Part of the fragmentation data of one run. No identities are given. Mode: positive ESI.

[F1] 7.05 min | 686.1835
DOMINANT: 223.047,299.051,355.062
MAJOR: 224.050,225.027,281.038,284.998,297.072,300.051,356.063,357.060,359.019,371.092,429.082
MINOR: 73.013,207.018,226.028,227.024,266.986,282.039,283.036,286.000,286.998,298.073,301.048,341.009,358.056,360.021,361.019,372.094,373.080,430.085,431.082,683.962
TRACE: 303.014,684.667

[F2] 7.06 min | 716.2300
DOMINANT: 237.065,355.062,359.020
MAJOR: 223.049,238.066,284.998,299.051,356.062,357.061,360.022,371.093,429.083,430.083
MINOR: 73.014,149.020,167.035,225.028,239.062,266.988,281.040,285.998,286.997,297.072,300.051,301.051,341.008,342.012,358.060,361.018,372.093,373.086,431.081,445.118
TRACE: 712.768,713.771,714.707

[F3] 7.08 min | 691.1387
DOMINANT: 691.138
MINOR: 223.048,224.047,225.028,299.050,300.053,301.051,355.062,356.063,357.062
TRACE: 73.013,226.028,227.025,266.988,268.983,281.042,282.038,283.036,284.038,284.998,286.997,297.070,298.075,302.053,358.058,359.020,360.021,361.016,371.091,373.088,374.091,430.089,431.082,688.606,688.679,689.515

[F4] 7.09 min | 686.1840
DOMINANT: 223.048,299.051,355.062
MAJOR: 225.027,281.038,284.998,300.052,356.063,357.060,359.021,371.093,429.083
MINOR: 73.014,167.035,207.016,224.048,226.029,266.985,282.040,285.998,297.073,298.072,301.050,341.008,360.024,361.020,372.092,373.079,430.083,431.084
TRACE: 227.008,239.079,283.034,303.013,358.061,684.661

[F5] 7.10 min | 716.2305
DOMINANT: 237.065,355.062,359.021
MAJOR: 223.048,225.027,238.066,284.999,299.051,341.011,356.063,357.060,360.021,371.094,429.083
MINOR: 73.014,149.023,167.034,224.047,239.073,266.987,281.040,285.998,286.997,297.072,300.051,301.050,311.088,342.010,343.003,361.020,372.094,373.087,430.084,431.082,445.116
TRACE: 358.063

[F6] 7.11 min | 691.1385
DOMINANT: 691.138
MINOR: 190.886,223.045,224.047,225.037,283.033,284.997,299.051,300.049,301.051,355.060,356.067,357.061,689.511
TRACE: 137.034,179.049,208.895,221.139,226.028,227.029,255.102,268.253,287.002,297.073,311.284,358.063,359.024,360.018,362.022,405.213,406.338,431.073,535.294,688.522,688.613,689.619

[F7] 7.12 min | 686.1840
DOMINANT: 223.046,299.051,355.062
MAJOR: 225.027,281.039,284.998,300.053,301.050,356.063,357.060,359.019,371.095,429.087
MINOR: 73.015,168.038,190.883,224.049,266.982,283.040,285.998,297.071,298.070,302.052,311.283,334.229,341.010,372.094,373.073,431.082,682.702,683.515,683.567,683.651,683.719,684.582,684.673

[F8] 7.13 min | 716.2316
DOMINANT: 237.065,355.062,359.021
MAJOR: 223.048,238.065,284.998,299.052,341.010,356.063,357.060,360.022,371.094,429.083
MINOR: 73.014,149.023,167.035,224.048,225.028,239.065,266.987,281.039,285.999,286.996,297.071,300.051,301.050,358.059,361.018,372.094,373.086,430.085,431.082,445.115
TRACE: 147.042,207.014,282.040

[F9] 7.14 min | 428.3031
DOMINANT: 428.303
MINOR: 134.072,168.037,356.206
TRACE: 135.074,169.039,170.034,316.173,318.168,357.211,358.207,359.214

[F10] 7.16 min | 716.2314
DOMINANT: 237.065,355.062,359.021
MAJOR: 223.048,225.029,238.066,284.998,299.051,341.011,356.062,357.060,360.021,371.095,429.082
MINOR: 73.014,149.023,163.040,167.036,224.049,239.070,266.986,281.039,286.000,286.997,297.072,300.050,301.049,342.009,358.067,361.019,372.093,373.076,430.085,431.082,497.274
TRACE: 311.090

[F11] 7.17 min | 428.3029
DOMINANT: 428.303
MINOR: 134.072,168.037,356.207
TRACE: 169.040,170.034,179.053,209.061,316.174,317.181,357.211,358.206,359.212

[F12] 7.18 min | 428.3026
DOMINANT: 428.303
MINOR: 134.072,168.037,356.205,357.211
TRACE: 95.058,123.018,123.055,135.076,169.040,170.034,316.177,318.169,358.208,359.214

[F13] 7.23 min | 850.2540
DOMINANT: 355.062
MAJOR: 223.047,299.051,356.063,359.021,371.094,429.084
MINOR: 149.022,167.036,225.026,237.063,239.082,266.987,281.041,284.997,297.070,300.049,301.049,341.009,357.063,360.020,361.022,372.094,373.086,430.085,431.079,445.117,446.115
TRACE: 73.013,224.051,285.998,286.997,342.016,358.060,415.037,447.112

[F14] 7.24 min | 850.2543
DOMINANT: 355.062
MAJOR: 223.048,284.998,299.052,356.063,357.060,359.021,371.093,429.083
MINOR: 167.034,224.049,225.028,237.064,239.081,266.986,281.040,285.997,297.074,300.053,301.053,341.010,360.020,361.020,372.097,373.091,415.034,430.085,431.078,445.116,446.118,503.106
TRACE: 147.044,149.024,282.040,358.062,447.112

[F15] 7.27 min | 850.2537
DOMINANT: 355.062
MAJOR: 223.046,284.998,299.052,356.063,357.060,359.021,371.094,429.084
MINOR: 149.021,167.034,225.029,237.064,281.040,282.039,285.998,297.070,300.051,341.009,360.024,361.019,372.098,373.081,430.082,431.083,445.116,447.113
TRACE: 73.013,224.045,239.083,298.070,301.051,358.064,374.091,415.030,446.114

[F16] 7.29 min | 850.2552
DOMINANT: 355.062
MAJOR: 223.048,284.999,299.051,356.063,357.060,359.021,371.095,429.085
MINOR: 167.034,225.027,237.065,281.040,297.070,300.052,301.050,341.011,360.020,361.018,372.094,373.086,415.028,430.086,445.114,446.116
TRACE: 149.022,224.047,239.081,240.081,266.988,282.039,285.998,342.016,358.065,431.079,503.102

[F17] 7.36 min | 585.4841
DOMINANT: 585.486
MINOR: 123.017,291.181,558.012,583.473
TRACE: 133.078,165.032,181.067,263.146,267.108,271.132,455.978,529.416,583.335

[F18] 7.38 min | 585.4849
DOMINANT: 585.485
MINOR: 291.183
TRACE: 80.917,123.016,163.054,195.078,221.096,237.068,251.074,263.147,273.141,292.184,347.213,351.177,475.976,558.012,559.007,583.411,583.464

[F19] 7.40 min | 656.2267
DOMINANT: 237.064
MAJOR: 238.066
MINOR: 239.063,311.088
TRACE: 163.039,181.053,223.047,312.090

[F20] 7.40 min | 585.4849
DOMINANT: 585.485
TRACE: 121.037,123.056,137.037,205.065,209.064,213.051,237.064,251.056,263.148,281.128,291.184,292.195,329.150,353.147,558.015,583.266,583.392,583.488

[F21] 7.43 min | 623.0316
DOMINANT: 540.004,623.031
MAJOR: 393.965,455.984,475.990,477.986,558.015
MINOR: 269.924,289.932,329.949,331.945,351.951,353.948,395.958,413.972,415.966,457.979,541.007
TRACE: 125.966,287.935,290.916,333.941,373.957,478.984

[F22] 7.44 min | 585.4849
DOMINANT: 585.484
MINOR: 291.182
TRACE: 121.040,209.059,225.084,251.105,263.148,271.130,474.308,530.381,558.016,583.266,583.344,583.513

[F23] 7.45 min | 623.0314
DOMINANT: 540.004,623.031
MAJOR: 393.964,455.984,475.989,477.985,558.015
MINOR: 289.931,329.950,331.944,351.951,353.947,373.956,413.971,415.967,457.979,541.008
TRACE: 269.924,287.936,291.926,333.941,391.970,478.986,559.019

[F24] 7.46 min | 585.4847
DOMINANT: 585.484
TRACE: 123.016,181.063,255.105,263.146,291.182,292.189,295.144,558.019,583.292,583.465

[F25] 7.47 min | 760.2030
DOMINANT: 223.048,299.052,355.062
MAJOR: 281.039,284.999,300.051,356.064,357.060,359.021,371.093,429.087,757.033
MINOR: 167.037,224.049,225.029,266.987,282.039,285.997,297.072,298.073,301.051,341.012,358.061,360.021,361.020,372.096,373.088,430.081,431.079,445.118,756.528,757.535
TRACE: 207.014,226.029,283.034,758.031

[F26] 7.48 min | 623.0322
DOMINANT: 540.004,623.032
MAJOR: 393.964,455.983,475.990,477.986,558.016
MINOR: 269.925,287.935,289.932,331.945,351.952,353.947,413.972,415.967,457.978,541.007
TRACE: 311.937,329.949,373.958,478.984

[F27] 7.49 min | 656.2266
DOMINANT: 237.065
MAJOR: 238.065
MINOR: 239.063,311.089
TRACE: 163.039,181.052,312.089

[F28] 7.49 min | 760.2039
DOMINANT: 223.048,299.051,355.062
MAJOR: 225.028,281.040,284.998,300.052,356.063,357.060,359.021,371.094,429.084
MINOR: 73.014,224.049,226.029,266.987,282.040,285.998,297.070,301.047,341.010,360.023,372.095,373.089,430.083,431.082,756.529,757.032
TRACE: 207.015,286.995,303.010,358.055,361.020,415.032,445.116,757.536

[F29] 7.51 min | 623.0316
DOMINANT: 540.004,623.032
MAJOR: 393.965,455.983,475.990,477.987,558.015
MINOR: 269.924,289.932,329.950,331.945,333.940,351.952,353.948,413.971,415.966,457.980,541.006
TRACE: 125.966,290.916,395.961,478.985

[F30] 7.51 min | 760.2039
DOMINANT: 223.048,299.051,355.062
MAJOR: 225.029,281.039,284.999,300.052,356.062,357.058,359.021,371.094,429.082
MINOR: 73.014,224.049,266.987,282.040,285.999,297.072,301.048,360.020,361.016,372.096,373.085,430.084,431.082
TRACE: 149.022,167.035,226.030,283.035,286.995,298.073,303.011,341.008,358.060,445.116,757.031

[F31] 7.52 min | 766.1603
DOMINANT: 766.160
MAJOR: 223.047,357.060,358.063
MINOR: 224.048,225.031,225.045,299.053,300.053,301.049,355.061,356.064,359.058,361.023,371.092,373.093,431.084,432.085
TRACE: 101.043,226.033,226.050,227.026,266.988,267.986,281.038,283.037,284.999,286.000,286.993,298.071,302.047,342.012,359.022,362.022,372.090,374.092

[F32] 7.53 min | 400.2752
DOMINANT: 400.277
MAJOR: 397.416
MINOR: 123.016,287.121,398.279

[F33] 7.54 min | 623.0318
DOMINANT: 540.004,623.031
MAJOR: 393.965,455.983,475.991,477.987,558.015
MINOR: 289.932,290.915,331.945,351.953,373.957,395.959,413.971,415.968,457.979,541.007
TRACE: 269.925,287.934,291.927,333.942,353.950

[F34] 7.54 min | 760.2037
DOMINANT: 223.048,299.050,355.062
MAJOR: 225.028,281.040,284.998,300.052,356.062,357.059,359.022,371.094,429.083
MINOR: 207.014,224.048,226.027,266.987,282.041,286.000,286.995,297.071,301.048,341.010,358.058,360.022,372.095,373.086,430.084
TRACE: 73.014,149.022,167.034,283.035,298.073,303.011,361.019,431.082,445.115

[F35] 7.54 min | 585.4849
DOMINANT: 585.485
MAJOR: 583.468
TRACE: 123.015,181.065,195.083,197.063,225.091,251.072,291.179,292.186,293.193,418.241,474.306,475.306,475.985,530.375,558.025,567.482,583.270

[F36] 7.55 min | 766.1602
DOMINANT: 766.160
MAJOR: 357.061
MINOR: 223.049,224.049,225.045,299.053,300.053,301.048,355.063,356.063,358.058,359.055,361.018,373.092
TRACE: 73.014,226.042,227.024,266.989,281.041,282.037,283.036,284.999,286.000,286.995,288.001,302.049,303.049,360.025,362.016,371.093,372.092,374.091,375.096,430.086,431.080,432.080

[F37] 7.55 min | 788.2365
DOMINANT: 785.554,786.055
MAJOR: 223.051,237.066,299.049,355.061,786.561
MINOR: 167.034,235.081,239.075,251.111,285.002,300.051,341.012,356.059,357.055,359.015,360.013,371.092,372.091,373.078,389.288,429.083,430.083,445.121,455.176,685.538,785.115,785.652,786.687

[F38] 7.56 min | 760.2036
DOMINANT: 223.048,299.051,355.062
MAJOR: 225.028,281.039,284.997,300.051,356.063,357.060,359.020,371.094,429.084
MINOR: 73.014,224.049,266.986,282.040,285.998,297.071,301.050,303.012,341.010,358.059,360.021,372.094,373.083,430.084,431.081,445.113
TRACE: 91.027,207.016,226.028,283.038,286.995,298.071,361.019,374.080

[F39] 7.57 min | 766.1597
DOMINANT: 766.159
MAJOR: 357.061
MINOR: 223.048,224.050,225.044,227.025,284.999,286.995,299.052,300.050,301.049,355.062,356.063,358.059,373.090,374.090
TRACE: 226.048,267.985,281.040,283.042,286.001,297.071,298.072,302.052,341.011,359.018,359.061,360.022,361.018,362.018,371.096,372.095,430.084,431.085,432.087,433.082

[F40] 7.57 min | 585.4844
DOMINANT: 583.471,585.485
MINOR: 291.182,558.016
TRACE: 123.016,123.054,149.108,151.052,179.049,181.064,209.064,237.090,267.108,341.147,474.307,567.476,582.504,583.275,583.341

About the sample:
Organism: Lyngbya sp.
Mass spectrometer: impact HD
Material: cyanobacterial biomass
Latitude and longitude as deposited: 10.41 S, 150.63 E
Extract: dichloromethane-methanol (2:1)
Setting: Papua New Guinea
Shrimp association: shrimp
Title: Moorena bouillonii extracts
MassIVE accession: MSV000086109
